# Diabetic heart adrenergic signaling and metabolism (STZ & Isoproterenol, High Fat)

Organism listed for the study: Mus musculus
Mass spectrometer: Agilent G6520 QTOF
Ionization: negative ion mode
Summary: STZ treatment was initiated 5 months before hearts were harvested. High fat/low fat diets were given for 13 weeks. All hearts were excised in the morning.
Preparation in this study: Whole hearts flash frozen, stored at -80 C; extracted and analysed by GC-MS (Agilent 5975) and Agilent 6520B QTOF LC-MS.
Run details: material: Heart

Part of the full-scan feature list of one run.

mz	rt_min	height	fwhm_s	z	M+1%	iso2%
307.176	27.73	1.4e3	12	-	-	-
447.249	27.77	1.9e3	14	-	-	-
489.266	27.77	1.3e3	9	-	-	-
515.127	27.78	4.5e3	25	1	46	57
479.152	27.78	4.3e3	26	1	39	-
339.182	27.78	2.6e3	14	1	35	-
259.908	27.83	1.4e3	12	-	-	-
269.232	27.85	2.4e3	16	1	24	-
176.888	27.85	1.6e3	20	-	-	-
198.944	27.90	1.6e3	9	-	-	-
321.191	27.92	1.6e3	16	-	-	-
351.201	27.92	1.4e3	8	-	-	-
289.042	27.95	2.2e3	33	-	-	-
271.083	27.98	1.4e3	13	-	-	-
272.867	28.00	3.4e3	289	-	-	-
289.045	28.05	2.0e3	11	-	-	-
176.883	28.07	1.3e3	6	-	-	-
461.258	28.08	1.8e3	48	-	-	-
257.910	28.12	1.9e3	169	-	-	-
285.082	28.15	1.6e3	127	1	26	-
447.250	28.17	1.6e3	28	-	-	-
283.248	28.18	1.6e4	16	1	20	4
635.318	28.22	1.3e3	7	-	-	-
259.905	28.30	1.6e3	42	-	-	-
331.250	28.43	1.4e4	50	1	28	-
392.270	28.43	2.6e3	54	-	-	-
208.058	28.43	1.5e3	131	-	-	-
635.180	28.45	1.8e4	35	1	47	54
599.204	28.45	1.2e4	35	1	49	23
214.900	28.45	1.5e3	92	-	-	-
391.268	28.48	8.9e3	47	-	-	-
367.224	28.50	2.6e3	59	1	35	-
465.110	28.50	1.4e3	9	-	-	-
390.289	28.51	1.3e3	14	-	-	-
259.906	28.58	1.4e3	18	-	-	-
407.252	28.60	1.8e3	16	1	37	-
176.888	28.63	1.4e3	5	-	-	-
447.249	28.70	1.3e3	16	-	-	-
232.983	28.73	1.6e3	9	-	-	-
330.902	28.73	1.3e3	177	-	-	-
659.169	28.76	2.2e3	96	1	63	-
176.887	28.85	1.5e3	27	-	-	-
257.908	28.91	1.6e3	11	-	-	-
259.906	28.93	1.3e3	60	-	-	-
247.029	28.99	2.4e3	12	-	-	-
447.253	29.03	1.3e3	7	-	-	-
275.088	29.06	1.6e3	19	-	-	-
396.844	29.06	1.3e3	39	-	-	-
465.104	29.29	1.8e3	81	-	-	-
233.030	29.31	2.1e3	126	-	-	-
208.057	29.34	1.4e3	50	-	-	-
195.894	29.39	1.4e3	70	-	-	-
389.289	29.48	7.1e3	72	1	35	-
330.273	29.48	3.0e3	57	-	-	-
262.994	29.49	1.7e3	23	-	-	-
329.270	29.57	1.1e4	71	-	-	-
392.271	29.66	1.4e3	51	-	-	-
275.091	29.72	1.8e3	230	-	-	-
208.060	29.72	1.3e3	12	-	-	-
430.953	29.77	1.4e3	80	-	-	-
289.042	29.79	2.4e3	96	1	30	-
232.984	29.79	1.8e3	8	-	-	-
465.104	29.82	1.6e3	28	-	-	-
232.981	29.89	1.5e3	6	-	-	-
233.029	29.91	2.3e3	14	-	-	-
829.250	29.97	2.7e3	64	1	73	-
793.277	29.99	2.2e3	56	1	79	-
831.250	30.02	2.0e3	50	-	-	-
248.959	30.02	1.4e3	101	-	-	-
195.894	30.04	1.7e3	84	-	-	-
249.022	30.09	1.4e3	45	-	-	-
176.886	30.11	1.4e3	35	-	-	-
285.081	30.17	1.6e3	19	-	-	-
247.034	30.25	2.3e3	11	-	-	-
232.984	30.32	2.0e3	43	-	-	-
275.092	30.37	1.8e3	16	-	-	-
367.224	30.42	1.3e3	75	-	-	-
176.888	30.45	1.5e3	20	-	-	-
289.043	30.50	2.9e3	62	-	-	-
285.085	30.50	1.5e3	10	-	-	-
208.058	30.52	1.8e3	89	-	-	-
288.897	30.67	1.6e3	8	-	-	-
275.091	30.69	1.8e3	261	-	-	-
285.081	30.69	1.7e3	12	-	-	-
465.103	30.72	1.4e3	11	-	-	-
176.887	30.77	1.5e3	7	-	-	-
232.984	30.87	1.9e3	21	-	-	-
465.108	30.92	1.6e3	45	-	-	-
288.894	31.00	1.8e3	116	-	-	-
959.934	31.10	1.6e3	268	-	-	-
465.110	31.10	1.4e3	8	-	-	-
249.022	31.10	1.3e3	22	-	-	-
465.106	31.22	1.5e3	23	-	-	-
248.958	31.23	1.5e3	43	-	-	-
233.910	31.27	1.6e3	54	-	-	-
330.902	31.30	1.4e3	70	-	-	-
177.029	31.38	1.6e3	253	-	-	-
289.043	31.40	2.4e3	180	-	-	-
406.141	31.50	1.4e3	9	-	-	-
389.289	31.65	1.3e3	20	-	-	-
392.270	31.65	1.3e3	91	-	-	-
325.011	31.68	2.3e3	197	-	-	-
249.024	31.76	1.5e3	13	-	-	-
285.082	31.78	2.0e3	108	-	-	-
233.030	31.83	2.3e3	135	-	-	-
259.905	31.85	1.5e3	4	-	-	-
262.994	31.91	1.3e3	8	-	-	-
465.104	31.93	1.5e3	33	-	-	-
330.902	31.95	1.3e3	92	-	-	-
233.909	31.98	1.4e3	33	-	-	-
196.892	32.06	1.4e3	54	-	-	-
465.113	32.06	1.3e3	6	-	-	-
116.920	32.11	1.5e3	337	-	-	-
177.030	32.23	1.7e3	91	-	-	-
442.113	32.26	1.6e3	245	-	-	-
176.887	32.26	1.5e3	22	-	-	-
288.891	32.28	1.7e3	7	-	-	-
247.031	32.29	3.1e3	237	-	-	-
210.915	32.39	1.6e3	12	-	-	-
249.023	32.46	1.4e3	73	-	-	-
465.100	32.54	1.4e3	8	1	41	-
262.991	32.63	1.3e3	78	-	-	-
233.027	32.89	1.9e3	5	-	-	-
392.270	32.92	1.3e3	88	-	-	-
233.910	32.97	1.4e3	33	-	-	-
176.884	33.12	1.3e3	30	-	-	-
283.246	33.14	2.3e3	6	-	-	-
285.082	33.14	2.1e3	101	-	-	-
465.111	33.49	1.4e3	14	-	-	-
367.223	33.57	1.4e3	81	-	-	-
176.885	33.65	1.4e3	31	-	-	-
177.029	33.74	1.4e3	16	-	-	-
249.022	33.87	1.5e3	68	-	-	-
465.110	33.87	1.4e3	11	-	-	-
233.030	34.07	2.2e3	50	-	-	-
406.140	34.13	1.7e3	9	-	-	-
176.885	34.42	1.4e3	16	-	-	-
325.008	34.53	1.9e3	14	-	-	-
232.985	34.55	2.2e3	213	-	-	-
959.939	34.60	1.3e3	14	-	-	-
